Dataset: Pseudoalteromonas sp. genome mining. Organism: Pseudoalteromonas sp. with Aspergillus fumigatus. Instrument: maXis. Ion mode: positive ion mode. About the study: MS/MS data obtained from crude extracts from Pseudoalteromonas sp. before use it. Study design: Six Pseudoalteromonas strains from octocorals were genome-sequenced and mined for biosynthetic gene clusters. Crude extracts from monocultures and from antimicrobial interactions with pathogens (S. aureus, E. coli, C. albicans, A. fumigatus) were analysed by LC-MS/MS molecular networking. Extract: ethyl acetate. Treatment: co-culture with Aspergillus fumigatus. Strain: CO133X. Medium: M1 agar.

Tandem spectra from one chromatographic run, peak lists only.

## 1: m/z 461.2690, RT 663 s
443.2679:1000|444.2715:370|239.1168:313|366.4070:301|211.1213:289|458.4710:282|212.2352:214|459.4761:188|367.4114:116|206.1876:116|337.2254:87|330.1334:67|415.2713:62|349.2232:59|213.2386:57|212.1237:57|240.1194:57|226.1161:56|323.2451:49|445.2718:48|158.0586:47|238.1054:42

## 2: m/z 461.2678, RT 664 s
443.2678:1000|212.2352:350|366.4075:318|444.2721:282|226.1210:268|458.4707:248|367.4117:227|227.1291:209|240.1373:200|459.4752:200|214.1210:143|311.2199:106|239.1172:87|337.2272:72|200.1074:71|206.1879:66|445.2761:64|158.0584:61|212.1085:61|228.1295:58|330.1348:55|241.1402:53

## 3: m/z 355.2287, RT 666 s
309.2297:1000|337.2265:583|268.2031:332|225.1006:306|310.2322:252|309.1924:201|338.2271:160|215.1136:140|274.1779:122|243.1092:100|269.2065:96|327.2403:82|214.1085:81|224.0963:74|168.0808:73|173.0824:69|239.1163:66|312.2347:59|200.1033:58|311.2482:56|226.1036:56|211.1182:50

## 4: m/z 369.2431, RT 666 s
351.2407:1000|222.2175:510|132.0427:364|352.2515:339|323.2481:330|341.2570:324|239.1150:237|339.2379:231|253.1317:209|136.1110:162|206.1953:162|240.1181:158|209.2093:132|258.1832:123|120.0404:120|240.1803:112|224.2337:111|241.1324:98|156.0766:96|342.2536:91|288.2374:89|134.0594:87

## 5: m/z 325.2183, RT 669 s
136.1091:1000|193.1806:365|232.1684:154|150.1289:143|164.1399:109|137.1117:102|151.1249:80|192.1687:73|241.1341:61|176.1038:59|183.0652:59|204.1675:53|233.1702:53|194.1856:50|260.1855:48|165.1400:45|136.0803:43|97.0881:42|305.2355:41|119.0880:39|138.1210:37|301.7359:37

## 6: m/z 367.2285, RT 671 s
351.2410:1000|323.2462:173|240.1720:136|352.2448:122|341.2575:121|339.2410:116|206.1888:113|239.1166:113|258.1837:81|248.1975:67|253.1308:59|208.2039:52|238.1089:44|227.1151:42|199.1198:37|240.1238:35|237.1014:32

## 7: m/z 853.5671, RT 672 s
423.2208:1000|439.2538:506|117.0902:436|629.2494:398|424.2373:393|170.0202:389|481.2665:340|453.2260:332|340.2500:313|274.1729:292|297.2032:276|233.1725:275|351.2312:273|627.2616:273|628.2509:253|365.2468:248

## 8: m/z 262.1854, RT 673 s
172.1662:1000|178.0935:214|164.0824:140|102.0896:128|173.1668:95|180.0911:92|192.1146:76|214.1259:75|163.1408:72|137.1325:59|95.0872:51|176.0806:44|164.1265:42|253.1150:41|168.0711:41|260.1341:40|194.1116:39|110.0974:38|171.9218:38|116.0472:37|206.1315:37|106.0793:37

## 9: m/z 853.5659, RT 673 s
453.2318:1000|421.2328:498|423.2195:464|353.2546:391|851.5861:314|437.2520:312|385.2494:310|540.2389:300|402.1710:259|454.2423:249|168.0988:215|175.1295:210|339.2384:207|541.2447:195|482.2772:193|495.2290:186|627.2591:177|213.1022:176|631.2413:176|424.2218:175|851.5010:175|849.6236:173

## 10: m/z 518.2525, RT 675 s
225.1004:1000|158.0578:889|256.1678:678|356.1391:617|353.2216:513|224.2005:505|245.0891:459|222.1866:385|344.1313:351|353.2552:297|328.1470:266|243.1133:242|132.0420:234|354.2655:225|516.2935:223|234.1861:211|136.0610:209|148.0349:208|227.1080:200|226.1045:188|257.1671:188|199.0898:181

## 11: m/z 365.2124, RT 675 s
223.0841:1000|195.0889:563|224.0872:109|196.0921:94|235.0831:38|222.0755:32

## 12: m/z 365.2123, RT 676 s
223.0840:1000|195.0893:983|224.0876:173|196.0914:126|235.0821:94|225.0982:82|221.0697:63|339.2398:62|347.2140:50|182.0575:44|222.0962:43|224.1290:43|337.2200:42|98.0960:40|323.2107:39|187.9882:39|363.2930:37|332.2325:36|238.0121:35|234.1868:33|211.2144:32|196.0677:31

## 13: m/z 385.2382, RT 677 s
351.2413:1000|339.2415:444|136.1109:223|323.2439:216|352.2459:198|240.1727:154|240.1227:109|207.1938:104|246.1820:100|206.1898:95|341.2631:86|239.1150:80|238.2112:77|208.2071:76|340.2464:66|236.1986:65|222.2197:60|253.1329:53|248.1970:52|137.1198:51|234.1817:51|369.2574:50

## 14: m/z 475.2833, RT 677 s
457.2839:1000|458.2901:341|226.1213:322|227.1285:277|214.1204:251|240.1362:216|239.1145:154|211.1213:123|325.2384:92|328.2617:91|213.1128:89|330.1338:78|232.2066:73|212.1064:66|326.2433:66|201.1132:65|351.2413:64|344.1521:62|220.2044:61|218.1870:60|363.2412:59|331.1443:56

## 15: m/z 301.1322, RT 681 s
245.0798:1000|210.2211:521|283.2587:479|145.0701:366|299.1753:366|133.1032:353|107.0470:330|97.1006:327|254.2022:327|112.1361:308|238.1397:298|269.2552:285|299.3473:285|174.0986:275|240.1921:275|142.9702:272|167.1032:272|163.1069:269|121.1021:256|159.1117:256|219.2124:252|246.0847:252

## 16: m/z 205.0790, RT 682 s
149.0206:1000|121.0256:334|150.0258:146|203.1286:63|133.1026:55|126.0164:41|152.0575:40|123.0440:37|123.0750:37|193.9660:37|107.0752:36|138.0907:36|121.0995:35|177.1176:35|135.0634:35|113.0761:33|129.0450:33|162.0519:32|105.0697:30|184.0265:30

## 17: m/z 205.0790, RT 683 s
149.0198:1000|121.0285:386|150.0241:166|177.1028:43|191.1497:40

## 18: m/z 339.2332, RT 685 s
136.1098:1000|164.1393:167|178.1562:156|137.1156:130|208.1972:96|150.1234:95|339.2378:86|97.0869:82|207.1936:66|246.1804:57|225.0989:47|218.1838:45|176.1048:44|311.2443:43|148.0709:42|135.0790:42|229.0990:41|206.1882:40|265.1659:39|212.1410:38|275.2442:36|192.9781:36

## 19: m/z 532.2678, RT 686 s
225.0995:1000|158.0571:550|270.1817:498|367.2356:491|238.2137:225|245.0903:213|226.1044:212|236.1987:211|386.2431:134|237.2003:129|202.0847:114|339.2404:109|271.1052:104|199.0854:100|344.1407:94|132.0431:94|377.2567:93|243.1050:92|248.2004:86|325.2246:86|120.0428:78|200.1037:73

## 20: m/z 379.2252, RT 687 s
353.2582:1000|227.1159:558|255.1114:441|199.1196:417|262.2123:396|363.2411:389|272.1997:374|365.2595:360|120.0423:239|325.2620:188|336.2259:178|354.2599:153|237.1003:138|364.2417:114|251.1194:103|254.1017:102|254.1847:95|156.0768:94|291.1718:89|226.1082:87|238.1108:86|269.1255:82

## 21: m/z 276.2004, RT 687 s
186.1829:1000|102.0906:120|149.0217:113|178.0978:97|274.2710:87|187.1871:80|236.2017:80|121.0251:57|192.1120:55|194.1096:40|256.1699:34|257.2611:33|193.1150:32|116.1043:31|164.0782:31|240.2236:31|227.1329:30|117.0673:30

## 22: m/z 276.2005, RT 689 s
186.1815:1000|149.0225:965|274.2738:262|189.1281:116|260.2033:115|187.1877:110|152.1061:108|147.0414:104|274.2117:99|230.0925:98|259.2253:98|150.0883:97|162.1151:93|166.0616:92|173.1323:92|179.1494:91|198.0690:91|200.1236:91|116.9696:90|134.0902:90|205.1659:90|157.1002:80

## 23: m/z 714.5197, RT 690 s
157.1201:1000|215.1616:261|115.0735:228|99.0787:147|262.2527:121|117.0887:117|158.1235:97|175.1321:87|233.1752:78|425.2230:60|273.2087:56|309.2254:51|118.0911:50|133.0844:44|426.2156:43|331.2396:34|173.1506:33|115.1092:33|234.1736:32|208.1999:31

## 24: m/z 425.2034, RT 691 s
365.1930:1000|281.1349:372|366.1967:272|391.2374:214|423.2284:182|369.1566:141|277.2220:125|377.2651:105|387.2415:100|423.2671:100|250.2220:97|282.1377:96|319.1980:84|382.2427:84|327.1416:82|278.2472:79|273.1920:76|309.1246:76|253.1557:74|207.0573:73|237.1264:70|407.2783:70

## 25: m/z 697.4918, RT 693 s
631.2519:1000|630.2457:716|629.2491:713|627.2520:458|628.2531:445|157.1222:358|339.2379:337|115.0729:308|632.2549:241|133.0842:240|406.2586:228|421.2459:208|393.2484:192|695.1895:180|356.1305:177|168.1036:143|349.2274:130|422.2466:123|325.2224:116|353.0519:114|695.1092:114|313.1984:111

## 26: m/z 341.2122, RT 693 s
323.2084:1000|239.1139:422|295.2126:359|324.2115:291|136.1089:289|194.1884:220|237.0994:211|225.1355:182|178.1573:180|325.2269:168|238.1085:150|252.1240:133|172.0742:133|180.1692:129|253.1298:128|212.1404:125|240.1216:115|150.0856:114|266.1388:104|132.0404:99|135.1026:93|134.0939:92

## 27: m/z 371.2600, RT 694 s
353.2573:1000|136.1095:666|224.2352:283|260.2024:240|221.2128:233|354.2612:212|97.0874:162|325.2570:153|227.1151:133|137.1147:121|238.1063:104|215.1150:98|337.2286:92|215.0796:75|222.2191:74|110.0950:70|278.2117:65|175.1182:61|254.1880:61|206.1877:54|124.1136:51|178.1603:50

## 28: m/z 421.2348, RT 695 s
419.2739:1000|288.2281:49|274.2505:49|146.0218:41|152.0667:37|377.2531:36|419.2213:34|330.2343:33|404.3246:33|361.2722:33|336.2284:32|405.2578:31|333.1693:31|381.2815:30

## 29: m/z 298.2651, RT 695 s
280.2622:1000|281.2470:796|121.0996:414|95.0838:312|135.1160:284|107.0855:242|109.0997:202|163.1463:193|123.1150:154|282.2556:129|237.2180:120|283.0291:120|97.0975:99|281.0534:88|177.1663:87|137.1303:68|265.0156:66|111.0768:62|149.1370:59|97.0641:55|181.1599:51|239.0752:50

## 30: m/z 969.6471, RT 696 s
175.1318:1000|117.0879:994|233.1735:979|339.2419:879|967.6561:828|965.7248:605|522.2701:490|146.0910:449|632.2515:443|966.7079:393|494.2739:369|540.2818:328|966.6413:325|356.1407:318|176.1317:305|629.2368:290|340.2426:274|965.6187:251|353.2583:236|367.2686:234|653.3519:213|685.4543:210

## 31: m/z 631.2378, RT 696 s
629.2534:1000|628.2522:216|518.1161:167|320.2547:156|499.1124:127|223.0603:124|355.0638:117|517.1221:107|339.2435:102|501.1151:98|516.1217:77|500.1085:56|519.1333:54|331.2260:52|482.2770:50|629.3780:48|353.2573:46|498.1129:43|483.0942:41|337.2340:39|314.9917:39|515.1159:39

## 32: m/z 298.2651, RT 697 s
280.2612:1000|281.2425:726|95.0857:479|135.1162:276|107.0857:267|149.1289:206|121.1015:184|283.0280:129|167.1463:118|281.0473:117|236.2309:101|238.2557:99|218.1876:98|97.0642:92|112.1149:92|296.2211:88|123.1198:79|125.0941:79|155.1444:78|284.0313:76|111.0792:72|153.1043:72

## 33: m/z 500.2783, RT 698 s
239.1161:1000|211.1221:561|454.2847:470|482.2780:389|363.2410:324|220.2035:277|251.1168:259|353.2572:250|328.1438:239|371.2665:189|240.1182:177|364.2440:151|246.1828:146|480.3018:141|483.2814:132|455.2911:128|300.1481:118|479.3294:94|349.2261:90|339.2357:85|350.2299:81|260.1978:80

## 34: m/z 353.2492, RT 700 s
136.1099:1000|337.2272:269|221.2116:170|260.1975:143|137.1138:130|97.0902:111|150.1237:111|220.1990:86|192.1720:83|148.1109:73|164.1387:61|110.0932:60|232.2108:56|261.2009:55|193.1759:50|325.2296:48|150.0880:48|222.2144:47|162.0902:44|351.1763:43|147.1092:43|96.0780:41

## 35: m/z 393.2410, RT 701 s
121.0469:1000|120.0400:834|351.1902:515|238.1107:327|391.2853:319|367.2696:301|265.1329:299|379.2644:296|346.1681:284|120.0809:281|387.1974:271|162.1333:261|138.0881:254|122.0566:249|160.0776:246|190.1194:246|213.1346:246|148.0369:244|224.2340:244|309.2354:244|378.2598:244|140.0622:239

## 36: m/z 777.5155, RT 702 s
554.0100:1000|256.9757:453|157.1217:431|775.0026:419

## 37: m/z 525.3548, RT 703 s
507.3571:1000|525.3524:723|353.2617:392|508.3598:385|489.3492:303|339.2441:172|136.1116:119|509.3648:117|340.2429:115|221.2121:112|355.2767:103|490.3596:92|365.2561:86|361.2250:85|523.3067:81|222.2170:81|273.1957:80|505.3225:79|239.1158:74|504.3310:72|251.1184:71|362.2430:68

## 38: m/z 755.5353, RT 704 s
157.1201:1000|752.4981:976|753.4974:807|301.1339:710|752.9964:676|754.0051:554|751.5206:477|753.5453:463|377.2161:420|175.1299:384|337.2300:301|353.2452:275|99.0787:268|719.4244:254|97.0645:238|124.0802:228|117.0919:226|177.1076:226|335.2166:226|679.4661:225|505.3401:224|146.0891:220

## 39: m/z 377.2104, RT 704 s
375.2816:1000|339.2366:888|375.2112:775|350.2758:770|207.1932:758|238.1045:736|138.0557:719|246.2197:697|137.0818:680|261.1709:641|152.1408:635|333.1892:630|306.2061:590|347.2039:590|221.1077:573|374.3000:568|343.2163:556|265.1304:540|279.0727:534|375.2533:534|353.2623:528|159.1205:517

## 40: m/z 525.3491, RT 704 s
525.3517:1000|507.3560:714|508.3602:271|353.2570:150|489.3482:138|339.2421:89|509.3728:61|523.3103:52|221.2119:50|327.1978:49|490.3470:46|354.2583:44|351.2384:41|117.0870:34|365.2556:33|222.2163:32|137.0968:31|505.3213:31|136.1084:30|97.0872:27|379.2407:26|381.2841:26

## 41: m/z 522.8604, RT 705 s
507.3564:1000|117.0890:546|489.3463:455|339.2407:383|521.3419:359|175.1278:346|233.1767:281|371.2433:265|505.2896:237|480.2636:207|508.3606:204|353.2568:199|365.2635:198|505.3501:164|504.3246:158|313.2007:151|380.2640:146|325.2350:129|239.1120:106|136.1115:105|520.2792:103|392.2696:99

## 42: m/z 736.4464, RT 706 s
283.1266:1000|353.2574:236|284.1297:135|354.2589:54|166.0812:54|183.1098:52|536.3544:43|165.1007:41|518.3280:37

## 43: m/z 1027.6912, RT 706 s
117.0876:1000|1023.7518:889|1025.6737:808|1024.7836:695|175.1307:621|176.1317:508|233.1756:493|115.0741:344|356.1451:314|1022.7497:311|631.2507:268|1025.8038:256|234.1750:237|291.2132:237|1025.5247:236|231.1520:220|540.2957:214|417.1781:211|118.0953:207|1025.7626:203|630.2376:197|353.2556:185

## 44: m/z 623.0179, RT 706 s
540.0059:1000|620.4449:431|477.9876:391|619.4402:387|558.0150:374|475.9922:305|455.9869:260|393.9704:259|413.9749:154|415.9689:145|541.0160:141|331.9526:129|621.4346:115|351.9574:92|289.9414:84|373.9630:84|269.9347:73|457.9779:62|395.9593:61|287.9439:59|353.2587:57|290.9238:54

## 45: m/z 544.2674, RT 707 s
172.0742:1000|343.2012:923|177.0639:697|514.2711:495|355.1978:371|486.2753:244|339.2409:243|515.2726:197|367.2393:151|199.0846:146|234.1835:144|353.2649:126|344.2011:111|173.0814:110|229.0961:110|325.1862:98|325.2215:94|337.2237:93|356.2031:86|391.2700:81|330.1226:79|363.2403:76

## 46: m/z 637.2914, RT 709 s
581.2416:1000|525.1764:466|337.0223:434|393.0851:415|582.2468:323|635.2547:116|526.1849:109|635.4850:97|469.1180:79|635.1339:66|394.0989:65|147.1124:58|338.0216:50|295.1059:49|635.4173:48|583.2566:41|283.1084:41|326.2315:40|634.2554:39|239.0445:37|353.2638:37|353.2249:36

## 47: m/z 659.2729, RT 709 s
133.0826:1000|221.1382:705|177.1139:639|353.2606:639|339.2432:384|641.4762:344|356.1301:319|329.2233:316|657.3719:298|319.1668:270|333.1483:251|117.0910:248|353.2228:243|494.3408:240|351.2498:237|639.3192:225|377.2690:222|131.0934:217|172.0754:214|360.2490:212|505.3453:212|152.0735:203

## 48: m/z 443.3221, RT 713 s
296.2210:1000|339.2420:592|340.2407:272|136.1114:262|377.2504:206|441.3084:173|425.2679:172|268.2248:170|407.2562:156|312.1779:154|207.1928:142|405.2443:132|363.2436:128|251.1136:125|208.2040:116|381.2515:111|356.2965:104|292.1903:103|364.2493:100|307.1858:99|246.1875:97|423.2722:96

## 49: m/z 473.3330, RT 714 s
225.2175:1000|324.2542:847|136.1111:731|339.2415:655|325.2571:623|471.3381:447|444.2999:371|407.3078:323|207.2009:311|246.1836:286|239.1181:271|441.2883:267|351.2429:260|456.4231:249|353.2576:248|264.2320:237|251.1202:224|392.2612:223|266.1413:222|178.0535:217|193.1808:213|437.3143:203

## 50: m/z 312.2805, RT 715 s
294.2739:1000|295.2675:878|252.1762:766|296.2654:359|121.1001:338|107.0850:266|294.1483:264|135.1138:204|253.1837:204|123.1148:183|137.1319:177|298.1802:165|109.0990:162|209.1133:154|97.0992:148|233.2231:147|310.2527:145|310.2135:144|310.3287:125|192.0984:123|250.2176:118|296.2149:113

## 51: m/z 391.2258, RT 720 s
361.2220:1000|136.0713:349|122.0564:212|389.2914:191|362.2233:184|389.2514:182|375.2390:137|225.0375:115|136.1095:114|353.2549:112|132.0424:100|373.2010:92|137.0769:92|235.1566:89|287.2109:87|207.0260:87|374.2071:81|154.0848:80|149.0185:79|363.2403:78|388.3903:74|170.1067:73

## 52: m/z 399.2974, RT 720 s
351.2403:1000|353.2576:470|354.2644:248|352.2456:197|323.2454:167|397.2124:165|240.1691:154|336.2321:123|291.1729:112|341.2554:96|239.1168:92|136.1119:83|206.1854:75|337.2255:74|297.1571:71|150.0913:67|222.2193:66|240.1200:65|339.2431:57|380.2439:57|138.0886:56|298.1610:55

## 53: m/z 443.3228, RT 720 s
294.2388:1000|295.2451:232|225.2170:175|316.2251:155|351.2415:125|353.2168:92|353.2569:91|339.2380:90|407.2951:71|441.3151:69|136.1091:65|245.0895:65|252.1211:61|365.2577:57|363.2461:54|206.1861:54|239.1169:54|408.3099:52|379.2690:51|296.2473:48|337.2660:45|349.2203:43

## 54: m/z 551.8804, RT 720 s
355.0670:1000|223.0623:730|299.0581:413|285.0060:366|356.0713:321|371.0955:273|339.2434:256|225.0406:241|281.0504:229|266.9954:212|175.1291:159|224.0605:147|300.0574:123|549.3292:117|519.3165:115|389.2522:111|535.3909:109|117.0911:108|207.0285:104|233.1733:98|133.0853:94|550.3124:91

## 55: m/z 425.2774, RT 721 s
407.3007:1000|365.2586:669|136.1081:508|239.1138:292|339.2410:283|409.2881:264|353.2529:255|408.3080:241|423.2911:227|314.2461:174|246.1824:158|423.2189:158|298.1629:142|391.2769:141|207.1899:135|396.3073:131|206.1830:125|224.2357:116|366.2549:108|379.3078:108|208.2028:107|137.1127:103

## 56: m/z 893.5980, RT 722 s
157.1222:1000|889.6884:299|353.2586:289|890.6697:270|351.2426:227|629.2457:218

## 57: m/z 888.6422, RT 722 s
157.1203:1000|215.1630:272|519.3198:148|99.0795:146|117.0884:127|233.1750:123|115.0733:116|291.2157:70|351.2383:63|273.2028:59|158.1234:58|175.1315:57|520.3191:49|871.6330:46|216.1645:44|591.5022:41|577.5167:37|159.1320:34|391.2370:31

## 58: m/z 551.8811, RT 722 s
355.0686:1000|223.0618:512|299.0601:311|371.0980:268|285.0094:191|356.0703:189|225.0406:174|281.0482:151|266.9967:105|224.0620:83|372.1006:77|300.0580:77|207.0312:69|297.0812:66|117.0878:61|550.3146:45|359.0285:43|339.2397:43|226.0383:42|377.2572:41|549.2939:35|429.0828:34

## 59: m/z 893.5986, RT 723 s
157.1218:1000|889.6623:822|890.6769:567

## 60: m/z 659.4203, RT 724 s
406.2169:1000|389.2166:403|405.2096:346|307.1529:195|339.2413:164|641.4267:144|251.0943:129|353.2487:129|378.1824:123|407.2270:112|223.1001:99|325.2270:99|278.1046:99|320.1614:92|207.1105:91|363.2057:88|150.0880:86|279.1275:85|351.2177:85|390.2255:85|221.1226:80|389.2574:74

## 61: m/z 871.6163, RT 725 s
157.1202:1000|115.0740:438|117.0895:433|99.0811:316|215.1584:223|869.7330:198|356.1454:187|233.1703:176|175.1238:168|177.1122:156|391.2858:155|591.4878:153|737.4909:141|330.9915:141|447.3102:141|314.1917:140|835.5560:130|173.1136:129|365.2590:122|353.2553:120|501.3204:119|339.2452:118

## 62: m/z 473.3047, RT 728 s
455.3060:1000|364.2479:353|136.1093:340|456.3079:323|220.2030:216|471.3268:183|239.1145:142|351.2437:140|221.2107:130|339.2397:127|222.2161:124|324.2506:124|355.2740:123|363.2451:121|365.2523:120|260.2011:112|353.2537:106|251.1150:102|265.1360:90|457.3136:82|340.2384:78|246.1810:74

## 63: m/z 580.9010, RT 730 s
117.0889:1000|353.2596:950|233.1724:839|339.2446:504|175.1306:460|389.2478:392|354.2619:285|522.2708:282|579.3384:256|563.3782:252|331.2119:196|429.2773:166|577.7228:151|371.2463:146|523.2735:141|293.2517:140|545.3669:138|356.1375:135|325.2251:130|291.2123:130|546.3669:119|182.1315:114
